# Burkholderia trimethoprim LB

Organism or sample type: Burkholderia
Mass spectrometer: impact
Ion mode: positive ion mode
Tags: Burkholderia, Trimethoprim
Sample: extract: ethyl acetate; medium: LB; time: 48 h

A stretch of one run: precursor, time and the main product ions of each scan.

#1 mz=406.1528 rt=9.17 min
105.0698 | 999; 106.0734 | 102; 119.0488 | 122; 121.0642 | 335; 124.9908 | 130; 166.0392 | 100; 226.0672 | 104; 286.0959 | 456; 346.1243 | 309; 387.1831 | 126

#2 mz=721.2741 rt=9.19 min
162.0547 | 364; 163.0581 | 35; 174.0544 | 12; 335.1024 | 999; 336.1059 | 222; 337.1099 | 24; 409.1613 | 28

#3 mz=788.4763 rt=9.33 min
278.1512 | 999; 279.1548 | 171; 280.1573 | 15; 296.1617 | 49; 411.7294 | 10; 530.3042 | 14; 530.8053 | 14; 533.3129 | 141; 534.3158 | 54

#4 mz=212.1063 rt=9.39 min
154.0644 | 79; 168.0799 | 35; 173.0830 | 47; 183.0670 | 68; 184.0747 | 224; 196.0749 | 287; 197.0821 | 440; 198.0893 | 185; 210.0907 | 81; 212.1065 | 999

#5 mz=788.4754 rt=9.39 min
278.1508 | 999; 279.1544 | 172; 280.1573 | 14; 296.1613 | 51; 411.7289 | 15; 412.2317 | 14; 530.3032 | 24; 530.8043 | 26; 533.3127 | 152; 534.3151 | 56

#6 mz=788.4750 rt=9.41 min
278.1510 | 999; 279.1544 | 172; 280.1575 | 12; 296.1620 | 54; 411.7297 | 13; 412.2311 | 15; 530.3046 | 19; 530.8066 | 24; 533.3130 | 156; 534.3162 | 55

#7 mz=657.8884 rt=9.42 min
402.7234 | 476; 403.2248 | 306; 403.7270 | 114; 411.7285 | 627; 412.2302 | 340; 412.7310 | 88; 530.3036 | 999; 530.8053 | 636; 531.3065 | 262; 531.8083 | 76

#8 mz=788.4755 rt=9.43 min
278.1505 | 999; 279.1540 | 174; 280.1576 | 13; 296.1607 | 51; 530.3022 | 12; 530.8041 | 12; 533.3117 | 159; 534.3146 | 61

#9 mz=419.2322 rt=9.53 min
291.1126 | 230; 307.1078 | 33; 419.2321 | 999

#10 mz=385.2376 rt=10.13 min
175.0149 | 111; 321.2403 | 89; 331.1292 | 73; 385.2371 | 999

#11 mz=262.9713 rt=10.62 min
190.0290 | 999; 191.0349 | 330; 192.0267 | 378; 197.9867 | 264; 224.9972 | 415; 226.0052 | 418; 226.9953 | 368; 228.0021 | 413; 260.9739 | 370; 262.9713 | 560

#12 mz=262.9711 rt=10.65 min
190.0291 | 999; 191.0341 | 266; 192.0264 | 361; 197.9872 | 270; 224.9986 | 414; 226.0051 | 470; 226.9957 | 380; 228.0029 | 408; 260.9750 | 341; 262.9716 | 535

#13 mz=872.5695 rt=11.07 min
306.1834 | 999; 307.1869 | 196; 308.1902 | 15; 324.1940 | 57; 454.2797 | 14; 586.3689 | 31; 586.8693 | 27; 587.3711 | 15; 589.3776 | 180; 590.3804 | 70

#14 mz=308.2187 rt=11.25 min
306.1830 | 109; 308.2190 | 999

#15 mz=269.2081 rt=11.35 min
159.0674 | 57; 173.0833 | 135; 226.2534 | 39; 269.2083 | 999

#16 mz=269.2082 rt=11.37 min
98.9843 | 42; 159.0673 | 38; 173.0841 | 57; 186.0906 | 26; 269.2086 | 999

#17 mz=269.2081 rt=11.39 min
98.9843 | 112; 159.0686 | 42; 173.0829 | 89; 269.2083 | 999

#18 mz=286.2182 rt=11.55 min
130.0652 | 12; 144.0808 | 52; 145.0873 | 16; 173.0840 | 327; 174.0877 | 82; 186.0914 | 138; 187.0977 | 50; 200.1070 | 23; 284.2008 | 24; 286.2197 | 999

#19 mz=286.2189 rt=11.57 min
130.0652 | 15; 144.0809 | 59; 145.0874 | 18; 173.0844 | 342; 174.0879 | 95; 186.0914 | 157; 187.0978 | 57; 200.1072 | 27; 284.2007 | 14; 286.2209 | 999

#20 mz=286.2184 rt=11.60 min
130.0652 | 14; 144.0808 | 53; 145.0875 | 17; 173.0841 | 336; 174.0878 | 86; 186.0913 | 149; 187.0977 | 54; 200.1070 | 25; 284.2007 | 16; 286.2200 | 999

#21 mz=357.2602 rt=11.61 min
296.2952 | 176; 297.2966 | 30; 357.2612 | 999

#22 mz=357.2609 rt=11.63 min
296.2947 | 999; 297.2989 | 247; 357.2617 | 903

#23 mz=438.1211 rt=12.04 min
306.0421 | 999; 307.0453 | 218; 308.0393 | 191; 318.0791 | 55

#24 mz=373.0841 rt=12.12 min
95.0858 | 49; 354.3391 | 90; 373.0840 | 999

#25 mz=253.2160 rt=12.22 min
95.0846 | 77; 144.0806 | 186; 172.0760 | 77; 173.0830 | 999; 184.0749 | 325; 186.0921 | 111; 198.0908 | 253

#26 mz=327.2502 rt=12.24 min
173.0833 | 60; 284.2013 | 266; 285.2041 | 57; 286.2149 | 29; 327.2502 | 999

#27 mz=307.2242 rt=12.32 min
306.0438 | 195; 307.2240 | 999

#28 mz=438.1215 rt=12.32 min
306.0431 | 999; 307.0463 | 213; 308.0405 | 224; 318.0791 | 50

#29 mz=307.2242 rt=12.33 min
306.0433 | 123; 307.2246 | 999

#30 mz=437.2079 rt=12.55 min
195.0125 | 179; 204.9810 | 172; 222.9918 | 135; 261.0432 | 322; 279.0540 | 298; 279.1067 | 229; 297.0649 | 217; 298.1327 | 353; 307.1378 | 762; 437.2086 | 999

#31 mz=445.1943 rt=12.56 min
105.0334 | 279; 149.0235 | 418; 164.9632 | 190; 202.9991 | 223; 220.9532 | 202; 222.0247 | 194; 250.0564 | 465; 278.0874 | 839; 306.1182 | 999; 324.9791 | 170

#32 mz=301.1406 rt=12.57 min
173.0834 | 18; 186.0915 | 6; 260.2011 | 10; 301.1410 | 999

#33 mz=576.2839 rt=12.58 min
223.0441 | 45; 242.0703 | 39; 251.0753 | 74; 279.1064 | 47; 301.1409 | 999; 302.1444 | 96; 307.1382 | 59; 437.2084 | 379; 437.7098 | 201; 438.2115 | 61

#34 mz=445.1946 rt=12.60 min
105.0333 | 235; 149.0228 | 390; 193.9938 | 179; 202.9995 | 177; 222.0242 | 133; 250.0560 | 528; 259.0606 | 198; 278.0874 | 598; 306.1184 | 999; 351.0899 | 158

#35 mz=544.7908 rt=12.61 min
149.0231 | 150; 192.9568 | 54; 210.9664 | 63; 405.7152 | 999; 406.2166 | 379; 406.7174 | 162; 471.2160 | 173; 489.2300 | 321; 490.2330 | 96

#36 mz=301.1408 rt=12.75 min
173.0836 | 36; 301.1409 | 999

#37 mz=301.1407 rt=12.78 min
173.0831 | 32; 301.1409 | 999

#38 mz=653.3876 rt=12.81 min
313.1187 | 18; 375.2496 | 138; 376.2553 | 30; 595.3851 | 37; 653.3867 | 999

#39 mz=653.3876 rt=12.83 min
375.2498 | 141; 376.2542 | 30; 567.2762 | 15; 595.3835 | 35; 596.3841 | 13; 653.3857 | 999

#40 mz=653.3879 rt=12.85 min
375.2502 | 128; 376.2561 | 29; 567.2778 | 14; 595.3816 | 35; 596.3847 | 13; 653.3865 | 999

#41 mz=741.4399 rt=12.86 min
683.4335 | 21; 741.4390 | 999

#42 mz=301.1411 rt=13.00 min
173.0847 | 33; 301.1413 | 999

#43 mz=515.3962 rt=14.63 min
112.0279 | 254; 131.0012 | 137; 223.0492 | 202; 231.1429 | 359; 295.1939 | 146; 313.2045 | 127; 350.2575 | 999; 350.7591 | 396; 387.2414 | 162; 515.3958 | 326

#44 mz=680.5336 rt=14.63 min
231.1428 | 134; 350.2576 | 810; 350.7593 | 353; 351.2611 | 89; 353.2660 | 999; 354.2697 | 165; 387.2416 | 31; 515.3955 | 350; 515.8973 | 228; 516.3987 | 88

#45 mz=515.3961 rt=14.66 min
112.0281 | 219; 131.0018 | 107; 223.0492 | 184; 231.1429 | 339; 295.1944 | 132; 313.2052 | 110; 350.2579 | 999; 350.7596 | 366; 387.2425 | 155; 515.3964 | 294

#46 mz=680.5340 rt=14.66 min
231.1429 | 121; 350.2576 | 795; 350.7594 | 330; 351.2606 | 81; 353.2660 | 999; 354.2697 | 167; 387.2417 | 31; 515.3958 | 341; 515.8974 | 217; 516.3993 | 80

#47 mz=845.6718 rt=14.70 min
350.2576 | 999; 350.7590 | 406; 351.2607 | 102; 352.2556 | 23; 359.2627 | 30; 515.3954 | 368; 515.8969 | 224; 516.3992 | 73; 680.5336 | 22; 681.0367 | 21

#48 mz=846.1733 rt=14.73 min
350.2574 | 999; 350.7596 | 426; 351.2605 | 100; 352.2547 | 20; 359.2629 | 29; 515.3951 | 421; 515.8964 | 260; 516.3985 | 92; 516.8986 | 22; 680.5341 | 20

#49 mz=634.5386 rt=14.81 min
302.1443 | 38; 304.2612 | 338; 305.2637 | 84; 352.2449 | 44; 353.2661 | 999; 354.2698 | 199

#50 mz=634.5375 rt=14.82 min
301.1406 | 41; 304.2607 | 435; 352.2450 | 105; 353.2658 | 999; 354.2699 | 173

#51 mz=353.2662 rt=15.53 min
95.0853 | 51; 307.1945 | 216; 325.2050 | 144; 343.2174 | 77; 353.2665 | 999

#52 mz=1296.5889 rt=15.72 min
659.2880 | 999; 660.2907 | 361; 977.4357 | 145; 977.9373 | 174; 1292.5752 | 88; 1293.0789 | 281; 1293.5802 | 264; 1294.0854 | 180; 1294.5826 | 159; 1296.5891 | 438

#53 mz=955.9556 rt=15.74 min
393.0856 | 11; 525.1802 | 25; 581.2428 | 315; 582.2460 | 95; 583.2479 | 20; 637.3053 | 999; 638.3091 | 366; 639.3116 | 80; 640.3149 | 15

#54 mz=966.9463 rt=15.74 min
525.1819 | 46; 581.2437 | 315; 582.2478 | 111; 637.3058 | 999; 638.3098 | 384; 639.3106 | 72; 659.2874 | 787; 660.2911 | 312; 661.2951 | 64; 966.9468 | 728

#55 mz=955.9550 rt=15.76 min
393.0863 | 12; 525.1808 | 29; 581.2426 | 305; 582.2464 | 96; 583.2498 | 20; 637.3051 | 999; 638.3089 | 354; 639.3125 | 79; 640.3151 | 13

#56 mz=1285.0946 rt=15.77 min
581.2420 | 107; 637.3052 | 999; 638.3087 | 389; 659.2873 | 728; 660.2910 | 246; 966.9454 | 116; 1273.6016 | 432; 1274.6045 | 316; 1275.6113 | 131; 1285.0922 | 252

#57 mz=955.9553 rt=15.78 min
393.0865 | 15; 525.1807 | 23; 581.2432 | 309; 582.2463 | 99; 583.2498 | 22; 637.3054 | 999; 638.3084 | 364; 639.3114 | 74; 640.3156 | 14

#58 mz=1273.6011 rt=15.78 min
581.2433 | 145; 582.2469 | 44; 637.3053 | 999; 638.3088 | 348; 639.3114 | 65; 1273.6029 | 427

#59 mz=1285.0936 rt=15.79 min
637.3057 | 999; 638.3093 | 368; 659.2875 | 749; 660.2910 | 237; 966.4460 | 144; 966.9454 | 143; 1273.6033 | 499; 1274.6067 | 368; 1275.6089 | 156; 1285.0912 | 354

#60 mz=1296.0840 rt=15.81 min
659.2874 | 999; 660.2908 | 358; 661.2932 | 66; 977.4356 | 170; 977.9371 | 175; 978.4387 | 110; 1293.0803 | 55; 1293.5837 | 76; 1294.0886 | 44; 1296.0859 | 317

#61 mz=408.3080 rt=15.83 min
81.0184 | 366; 94.0263 | 186; 206.1510 | 105; 221.1748 | 659; 222.1796 | 123; 236.1622 | 133; 250.1774 | 999; 251.1799 | 123; 266.1733 | 313; 406.2918 | 100

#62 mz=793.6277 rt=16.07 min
81.0185 | 423; 220.1672 | 169; 221.1746 | 969; 222.1814 | 192; 236.1624 | 178; 250.1776 | 999; 266.1716 | 301; 362.3025 | 145; 408.3074 | 867; 409.3121 | 200

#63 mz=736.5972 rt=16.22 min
245.1581 | 47; 378.2888 | 486; 378.7908 | 238; 379.2915 | 65; 381.2973 | 999; 382.3007 | 197; 383.3047 | 17; 557.4424 | 227; 557.9437 | 159; 558.4452 | 60

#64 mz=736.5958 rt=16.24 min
245.1583 | 48; 378.2892 | 521; 378.7910 | 260; 379.2920 | 66; 381.2974 | 999; 382.3011 | 186; 557.4422 | 226; 557.9435 | 169; 558.4447 | 63; 558.9473 | 18

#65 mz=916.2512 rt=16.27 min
378.2891 | 999; 378.7909 | 450; 379.2924 | 129; 380.2869 | 25; 557.4428 | 426; 557.9445 | 305; 558.4460 | 115; 558.9478 | 30; 736.5961 | 35; 737.0970 | 41

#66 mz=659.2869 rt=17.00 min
391.1641 | 47; 659.2866 | 999

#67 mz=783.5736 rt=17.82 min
281.1720 | 14; 301.1411 | 61; 302.1440 | 12; 393.2972 | 999; 394.3011 | 227; 395.3033 | 21; 413.2660 | 481; 414.2698 | 122

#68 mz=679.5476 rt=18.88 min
115.0862 | 52; 679.5463 | 999

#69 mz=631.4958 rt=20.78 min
324.2114 | 53; 362.1875 | 62; 418.2520 | 364; 419.2531 | 94; 474.3139 | 999; 475.3166 | 326; 530.3760 | 217; 531.3793 | 72; 586.4386 | 922; 587.4413 | 357

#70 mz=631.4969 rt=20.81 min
362.1877 | 77; 418.2511 | 360; 419.2545 | 102; 474.3138 | 999; 475.3171 | 303; 530.3766 | 213; 531.3787 | 77; 586.4383 | 828; 587.4410 | 327; 588.4444 | 52

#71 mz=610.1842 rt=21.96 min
73.0467 | 999; 147.0657 | 423; 149.0451 | 412; 221.0840 | 643; 266.9991 | 469; 281.0517 | 436; 285.0108 | 560; 299.0611 | 443; 355.0702 | 994; 610.1842 | 843

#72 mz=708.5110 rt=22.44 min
439.2024 | 272; 440.2076 | 78; 495.2655 | 999; 496.2691 | 338; 551.3278 | 481; 552.3317 | 188; 607.3901 | 114; 663.4521 | 420; 664.4551 | 190; 708.5087 | 585

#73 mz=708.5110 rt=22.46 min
439.2030 | 264; 440.2065 | 64; 495.2658 | 999; 496.2699 | 333; 551.3287 | 456; 552.3323 | 189; 607.3911 | 122; 663.4534 | 413; 664.4567 | 185; 708.5105 | 530

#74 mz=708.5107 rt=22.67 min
439.2031 | 253; 440.2075 | 65; 495.2657 | 999; 496.2693 | 325; 551.3281 | 473; 552.3319 | 172; 607.3904 | 148; 663.4529 | 581; 664.4560 | 253; 708.5104 | 774

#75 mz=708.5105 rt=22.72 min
439.2035 | 278; 495.2656 | 999; 496.2694 | 323; 551.3287 | 495; 552.3324 | 163; 607.3909 | 123; 608.3945 | 64; 663.4525 | 517; 664.4556 | 236; 708.5102 | 696

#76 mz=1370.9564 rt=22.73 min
607.3925 | 116; 608.3969 | 38; 663.4534 | 541; 664.4577 | 225; 665.4611 | 63; 708.5114 | 999; 709.5146 | 441; 710.5186 | 117; 1370.9629 | 53

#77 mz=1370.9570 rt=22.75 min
607.3937 | 89; 608.3951 | 30; 663.4538 | 535; 664.4570 | 242; 665.4622 | 46; 708.5113 | 999; 709.5139 | 445; 710.5188 | 108; 1370.9608 | 49

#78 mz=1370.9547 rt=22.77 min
607.3917 | 90; 608.3913 | 30; 663.4517 | 500; 664.4558 | 206; 665.4580 | 43; 708.5100 | 999; 709.5129 | 407; 710.5174 | 103; 1370.9602 | 48

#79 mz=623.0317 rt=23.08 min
393.9710 | 416; 475.9948 | 393; 477.9898 | 490; 540.0048 | 826; 623.0297 | 999

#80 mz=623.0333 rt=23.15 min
393.9716 | 518; 413.9755 | 349; 477.9919 | 487; 540.0078 | 999; 623.0306 | 938

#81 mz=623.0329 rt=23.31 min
331.9541 | 281; 351.9580 | 261; 393.9696 | 413; 455.9848 | 305; 477.9922 | 610; 540.0065 | 770; 558.0150 | 266; 623.0297 | 999

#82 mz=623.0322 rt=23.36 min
393.9688 | 454; 455.9860 | 235; 475.9931 | 281; 477.9904 | 240; 540.0043 | 644; 558.0161 | 281; 623.0322 | 999
